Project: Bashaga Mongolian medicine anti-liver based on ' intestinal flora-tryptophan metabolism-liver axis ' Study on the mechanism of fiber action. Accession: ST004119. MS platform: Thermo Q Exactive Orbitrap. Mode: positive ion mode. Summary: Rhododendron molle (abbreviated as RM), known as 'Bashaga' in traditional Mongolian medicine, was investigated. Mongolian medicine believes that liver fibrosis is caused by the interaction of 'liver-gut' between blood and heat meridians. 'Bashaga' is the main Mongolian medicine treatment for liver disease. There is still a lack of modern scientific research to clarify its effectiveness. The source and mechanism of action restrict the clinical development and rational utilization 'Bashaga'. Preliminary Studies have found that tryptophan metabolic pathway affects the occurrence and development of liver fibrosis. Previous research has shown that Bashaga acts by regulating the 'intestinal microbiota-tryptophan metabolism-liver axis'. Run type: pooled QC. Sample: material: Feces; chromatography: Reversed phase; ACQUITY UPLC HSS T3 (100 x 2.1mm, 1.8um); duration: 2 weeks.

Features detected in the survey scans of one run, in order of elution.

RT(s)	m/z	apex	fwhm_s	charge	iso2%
91	154.0500	2.1e6	11	-	-
91	280.1395	2.0e6	11	-	-
91	255.1342	1.9e6	11	-	-
91	208.1547	1.8e6	11	-	-
91	272.1719	1.7e6	9	-	-
91	229.1299	1.7e6	10	-	-
91	330.1397	1.7e6	13	-	-
91	233.1135	1.6e6	8	-	-
91	188.0920	1.6e6	19	-	-
91	227.1141	1.5e6	13	-	-
91	171.0767	1.5e6	10	-	-
91	451.1101	1.4e6	8	-	-
91	253.1297	1.4e6	8	-	-
91	301.1509	1.4e6	10	-	-
91	295.1028	1.4e6	17	-	-
91	249.1084	1.4e6	9	-	-
91	269.1134	1.4e6	6	-	-
91	239.0812	1.3e6	8	-	-
91	522.2036	1.3e6	11	-	-
91	259.1404	1.2e6	10	-	-
91	184.0608	1.2e6	9	-	-
91	384.1504	1.2e6	8	-	-
91	389.1924	1.1e6	6	-	-
91	285.1447	1.1e6	9	-	-
91	387.1765	1.1e6	9	-	-
91	232.1182	1.1e6	10	-	-
91	337.1068	1.1e6	11	-	-
91	274.1876	1.1e6	6	-	-
91	366.1401	1.1e6	13	-	-
91	131.1182	1.0e6	15	-	-
91	182.0563	1.0e6	11	-	-
91	143.0818	9.9e5	8	-	-
91	230.1139	9.8e5	19	-	-
91	487.1663	9.4e5	10	-	-
91	336.1557	9.2e5	9	-	-
91	310.1498	9.1e5	11	-	-
91	243.1707	9.1e5	9	-	-
91	187.1080	8.8e5	13	-	-
91	216.0981	8.5e5	12	-	-
91	231.1706	8.3e5	9	-	-
91	231.0979	8.2e5	15	-	-
91	305.1346	8.1e5	6	-	-
91	558.0879	8.1e5	11	-	-
91	185.0923	8.0e5	13	-	-
91	300.1292	7.7e5	17	-	-
91	197.0561	7.7e5	6	-	-
91	202.1076	7.4e5	15	-	-
91	247.1403	7.0e5	6	-	-
91	142.0865	6.9e5	15	-	-
91	320.1456	6.9e5	11	-	-
91	188.1033	6.9e5	6	-	-
91	205.1186	6.7e5	19	-	-
91	222.0880	6.7e5	6	-	-
91	204.1233	6.7e5	15	-	-
91	170.0814	6.5e5	11	-	-
91	367.1441	6.4e5	9	-	-
91	242.1025	6.3e5	11	-	-
91	388.1812	6.3e5	13	-	-
91	291.1191	6.1e5	12	-	-
91	174.0876	6.0e5	17	-	-
91	159.1132	5.9e5	9	-	-
91	244.0931	5.9e5	17	-	-
91	217.1186	5.9e5	19	-	-
91	186.0875	5.4e5	21	-	-
91	288.1446	5.3e5	9	-	-
91	306.1551	5.3e5	9	-	-
91	100.0764	5.3e5	12	-	-
91	191.1029	5.3e5	23	-	-
91	229.1186	5.1e5	23	-	-
91	172.0972	5.1e5	21	-	-
91	241.1187	5.1e5	9	-	-
91	250.0933	4.9e5	21	-	-
91	260.1241	4.8e5	9	-	-
91	222.1344	4.7e5	25	-	-
91	201.1237	4.7e5	9	-	-
91	258.1452	4.6e5	23	-	-
91	299.1352	4.6e5	17	-	-
91	232.0931	4.5e5	12	-	-
91	371.1820	4.5e5	6	-	-
91	217.0823	4.4e5	10	-	-
91	170.0927	4.1e5	9	-	-
91	439.0534	4.1e5	13	-	-
91	135.0920	4.1e5	9	-	-
91	532.1374	4.0e5	11	-	-
91	232.1294	4.0e5	9	-	-
91	301.1400	4.0e5	6	-	-
91	248.1495	4.0e5	13	-	-
91	721.1471	3.9e5	11	-	-
91	111.0446	3.8e5	34	-	-
91	332.1454	3.7e5	18	-	-
91	113.0238	3.6e5	13	-	-
91	499.0753	3.6e5	11	-	-
91	182.0815	3.6e5	11	-	-
91	216.0870	3.5e5	15	-	-
91	200.1285	3.4e5	11	-	-
91	375.1763	3.4e5	9	-	-
91	284.1244	3.2e5	9	-	-
91	529.0861	3.0e5	9	-	-
91	427.0762	2.9e5	13	-	-
91	309.0271	2.8e5	10	-	-
